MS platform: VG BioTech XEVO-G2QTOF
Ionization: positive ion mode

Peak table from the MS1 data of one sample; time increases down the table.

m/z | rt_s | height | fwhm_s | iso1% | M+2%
181.055 | 83 | 4.3e2 | 4 | - | -
381.074 | 83 | 2.9e2 | 4 | - | -
172.093 | 83 | 2.1e2 | 3 | - | -
279.110 | 83 | 2.0e2 | 7 | - | -
135.945 | 83 | 1.7e2 | 4 | - | -
158.044 | 83 | 1.6e2 | 4 | - | -
342.182 | 83 | 1.5e2 | 4 | - | -
279.100 | 83 | 1.3e2 | 3 | - | -
111.008 | 84 | 2.6e2 | 7 | - | -
110.008 | 84 | 2.2e2 | 7 | - | -
275.993 | 84 | 1.7e2 | 4 | - | -
144.138 | 84 | 2.5e2 | 2 | - | -
98.983 | 84 | 2.3e2 | 6 | - | -
158.117 | 84 | 1.6e2 | 7 | - | -
308.092 | 84 | 5.9e2 | 7 | 16 | -
130.046 | 84 | 2.0e2 | 4 | - | -
146.080 | 84 | 1.8e2 | 5 | - | -
145.051 | 84 | 1.7e2 | 2 | - | -
175.022 | 84 | 1.5e2 | 2 | - | -
179.046 | 84 | 1.4e2 | 5 | - | -
120.064 | 85 | 1.4e2 | 5 | - | -
172.097 | 85 | 3.3e2 | 4 | - | -
182.068 | 85 | 3.2e2 | 2 | - | -
269.150 | 85 | 2.0e2 | 2 | - | -
342.176 | 85 | 1.5e2 | 2 | - | -
139.040 | 85 | 1.4e2 | 1 | - | -
129.053 | 85 | 2.0e2 | 1 | - | -
146.168 | 85 | 1.5e2 | 4 | - | -
143.961 | 85 | 1.4e2 | 6 | - | -
156.969 | 85 | 1.2e2 | 3 | - | -
163.041 | 85 | 1.6e2 | 4 | - | -
275.053 | 85 | 1.6e2 | 2 | - | -
352.141 | 86 | 2.6e2 | 7 | - | -
128.018 | 86 | 1.7e2 | 1 | - | -
204.088 | 86 | 1.6e2 | 3 | - | -
151.038 | 86 | 1.6e2 | 3 | - | -
130.049 | 86 | 4.6e2 | 3 | - | -
199.153 | 86 | 3.0e2 | 4 | - | -
132.141 | 86 | 2.1e2 | 3 | - | -
215.139 | 86 | 2.1e2 | 4 | - | -
277.035 | 86 | 1.8e2 | 2 | - | -
182.064 | 86 | 1.9e2 | 2 | - | -
269.154 | 86 | 1.6e2 | 2 | - | -
143.034 | 86 | 1.2e2 | 3 | - | -
162.076 | 87 | 2.4e2 | 4 | - | -
101.059 | 87 | 2.3e2 | 2 | - | -
321.090 | 87 | 1.2e2 | 2 | - | -
381.081 | 87 | 2.0e2 | 2 | - | -
154.086 | 87 | 6.0e2 | 4 | - | -
172.096 | 87 | 3.3e2 | 4 | - | -
204.084 | 87 | 2.6e2 | 3 | - | -
158.049 | 87 | 1.4e2 | 2 | - | -
130.014 | 87 | 1.2e2 | 2 | - | -
452.206 | 87 | 1.5e2 | 1 | - | -
144.140 | 87 | 1.4e2 | 2 | - | -
188.127 | 88 | 2.8e2 | 2 | - | -
242.134 | 88 | 2.2e2 | 2 | - | -
174.112 | 88 | 2.2e2 | 7 | - | -
323.091 | 88 | 2.1e2 | 3 | - | -
544.082 | 88 | 1.3e2 | 3 | - | -
242.139 | 88 | 3.0e2 | 4 | - | -
199.147 | 88 | 2.5e2 | 3 | - | -
352.057 | 88 | 1.7e2 | 2 | - | -
263.952 | 88 | 1.6e2 | 2 | - | -
346.128 | 88 | 1.4e2 | 3 | - | -
204.088 | 88 | 1.4e2 | 1 | - | -
128.070 | 88 | 1.2e2 | 4 | - | -
199.156 | 88 | 2.5e2 | 2 | - | -
263.012 | 88 | 1.4e2 | 1 | - | -
230.153 | 88 | 1.4e2 | 2 | - | -
269.148 | 88 | 1.4e2 | 3 | - | -
140.107 | 88 | 1.4e2 | 2 | - | -
333.062 | 88 | 1.3e2 | 2 | - | -
279.110 | 88 | 1.2e2 | 2 | - | -
128.109 | 88 | 1.5e2 | 5 | - | -
158.043 | 88 | 1.4e2 | 3 | - | -
332.097 | 88 | 1.3e2 | 3 | - | -
102.014 | 88 | 1.2e2 | 2 | - | -
146.164 | 89 | 1.9e2 | 6 | - | -
544.067 | 89 | 1.2e2 | 3 | - | -
344.091 | 89 | 5.7e2 | 4 | - | -
242.147 | 89 | 1.7e2 | 4 | - | -
187.941 | 89 | 1.3e2 | 1 | - | -
130.005 | 89 | 2.1e2 | 4 | - | -
323.085 | 89 | 1.9e2 | 2 | - | -
175.018 | 89 | 1.3e2 | 2 | - | -
337.090 | 89 | 6.0e2 | 3 | - | -
158.000 | 89 | 3.3e2 | 1 | - | -
101.060 | 89 | 2.7e2 | 3 | - | -
200.164 | 89 | 2.2e2 | 2 | - | -
110.011 | 89 | 1.6e2 | 2 | - | -
160.102 | 90 | 2.1e2 | 1 | - | -
175.024 | 90 | 1.9e2 | 4 | - | -
115.039 | 90 | 1.9e2 | 3 | - | -
142.122 | 90 | 1.5e2 | 3 | - | -
186.078 | 90 | 2.2e2 | 2 | - | -
393.987 | 90 | 3.5e2 | 2 | - | -
381.075 | 90 | 2.7e2 | 5 | - | -
291.955 | 90 | 2.6e2 | 6 | - | -
230.988 | 90 | 1.8e2 | 2 | - | -
186.075 | 90 | 1.5e2 | 3 | - | -
128.018 | 90 | 1.4e2 | 1 | - | -
128.105 | 90 | 1.2e2 | 4 | - | -
147.029 | 90 | 2.1e2 | 7 | - | -
189.038 | 90 | 2.1e2 | 5 | - | -
202.148 | 90 | 1.7e2 | 1 | - | -
174.115 | 90 | 2.5e2 | 2 | - | -
143.956 | 90 | 1.6e2 | 2 | - | -
307.093 | 90 | 1.3e2 | 2 | - | -
130.009 | 91 | 2.6e2 | 5 | - | -
113.963 | 91 | 2.5e2 | 1 | - | -
215.138 | 91 | 2.0e2 | 1 | - | -
148.064 | 91 | 1.7e2 | 2 | - | -
277.068 | 91 | 2.6e2 | 1 | - | -
294.190 | 91 | 1.5e2 | 1 | - | -
277.028 | 91 | 1.4e2 | 3 | - | -
204.034 | 91 | 2.7e2 | 4 | - | -
186.956 | 91 | 1.8e2 | 1 | - | -
128.950 | 92 | 4.0e2 | 12 | - | -
111.007 | 92 | 4.0e2 | 5 | - | -
230.992 | 92 | 3.5e2 | 1 | - | -
201.957 | 92 | 3.2e2 | 9 | - | -
335.942 | 92 | 1.8e2 | 2 | - | -
106.992 | 92 | 1.4e2 | 4 | - | -
147.930 | 92 | 1.4e2 | 3 | - | -
96.961 | 92 | 1.4e2 | 6 | - | -
158.151 | 92 | 1.4e2 | 3 | - | -
181.050 | 92 | 1.2e2 | 3 | - | -
157.014 | 92 | 4.4e2 | 3 | - | -
206.015 | 92 | 3.4e2 | 4 | - | -
202.952 | 92 | 3.3e2 | 4 | - | -
130.008 | 92 | 2.3e2 | 5 | - | -
169.098 | 92 | 1.4e2 | 2 | - | -
153.058 | 92 | 1.3e2 | 3 | - | -
158.003 | 93 | 4.6e2 | 5 | - | -
148.056 | 93 | 2.0e2 | 5 | - | -
352.134 | 93 | 1.7e2 | 2 | - | -
664.118 | 93 | 1.5e2 | 7 | - | -
241.157 | 94 | 5.3e2 | 6 | 24 | -
277.070 | 94 | 3.2e2 | 4 | - | -
127.038 | 94 | 2.7e2 | 4 | - | -
120.066 | 94 | 1.8e2 | 6 | - | -
492.125 | 94 | 1.3e2 | 4 | - | -
123.058 | 94 | 1.6e2 | 4 | - | -
127.034 | 94 | 1.3e2 | 3 | - | -
102.055 | 94 | 1.2e2 | 8 | - | -
381.079 | 94 | 2.4e2 | 4 | - | -
110.009 | 94 | 1.9e2 | 1 | - | -
345.093 | 94 | 1.6e2 | 4 | - | -
200.166 | 94 | 4.4e2 | 4 | - | -
160.107 | 94 | 3.2e2 | 3 | - | -
139.039 | 94 | 1.3e2 | 4 | - | -
163.060 | 94 | 1.2e2 | 3 | - | -
294.192 | 95 | 6.3e2 | 5 | - | -
162.073 | 95 | 2.5e2 | 1 | - | -
158.117 | 95 | 2.4e2 | 3 | - | -
282.121 | 95 | 1.3e2 | 2 | - | -
143.035 | 95 | 1.3e2 | 1 | - | -
332.136 | 95 | 2.5e2 | 4 | - | -
186.074 | 95 | 1.3e2 | 1 | - | -
160.104 | 95 | 3.7e2 | 1 | - | -
199.155 | 95 | 2.6e2 | 3 | - | -
159.959 | 95 | 1.3e2 | 2 | - | -
206.011 | 95 | 2.9e2 | 5 | - | -
145.047 | 95 | 1.7e2 | 2 | - | -
157.017 | 95 | 1.7e2 | 5 | - | -
118.944 | 95 | 1.6e2 | 1 | - | -
202.946 | 95 | 1.5e2 | 2 | - | -
241.154 | 96 | 3.9e2 | 1 | - | -
172.057 | 96 | 2.1e2 | 2 | - | -
98.986 | 96 | 1.6e2 | 2 | - | -
120.062 | 96 | 1.3e2 | 2 | - | -
200.162 | 96 | 2.7e2 | 2 | - | -
146.081 | 96 | 2.5e2 | 3 | - | -
162.075 | 96 | 1.8e2 | 3 | - | -
153.041 | 96 | 2.1e2 | 3 | - | -
123.054 | 96 | 2.0e2 | 7 | - | -
182.983 | 96 | 1.6e2 | 4 | - | -
263.073 | 96 | 1.5e2 | 1 | - | -
428.034 | 96 | 1.4e2 | 5 | - | -
170.087 | 96 | 1.3e2 | 1 | - | -
160.110 | 96 | 3.6e2 | 3 | - | -
148.061 | 96 | 3.0e2 | 2 | - | -
110.008 | 96 | 2.2e2 | 3 | - | -
206.149 | 96 | 1.9e2 | 2 | - | -
293.033 | 96 | 1.5e2 | 3 | - | -
155.037 | 96 | 1.4e2 | 2 | - | -
142.085 | 97 | 3.9e2 | 1 | - | -
242.143 | 97 | 2.6e2 | 1 | - | -
204.089 | 97 | 3.0e2 | 3 | - | -
143.959 | 97 | 2.1e2 | 2 | - | -
345.098 | 97 | 1.3e2 | 2 | - | -
97.030 | 97 | 1.3e2 | 2 | - | -
160.106 | 97 | 4.1e2 | 1 | - | -
129.015 | 97 | 3.3e2 | 3 | - | -
163.940 | 97 | 2.2e2 | 1 | - | -
158.006 | 97 | 2.1e2 | 3 | - | -
201.954 | 97 | 1.8e2 | 2 | - | -
178.086 | 97 | 1.7e2 | 3 | - | -
211.069 | 97 | 1.2e2 | 2 | - | -
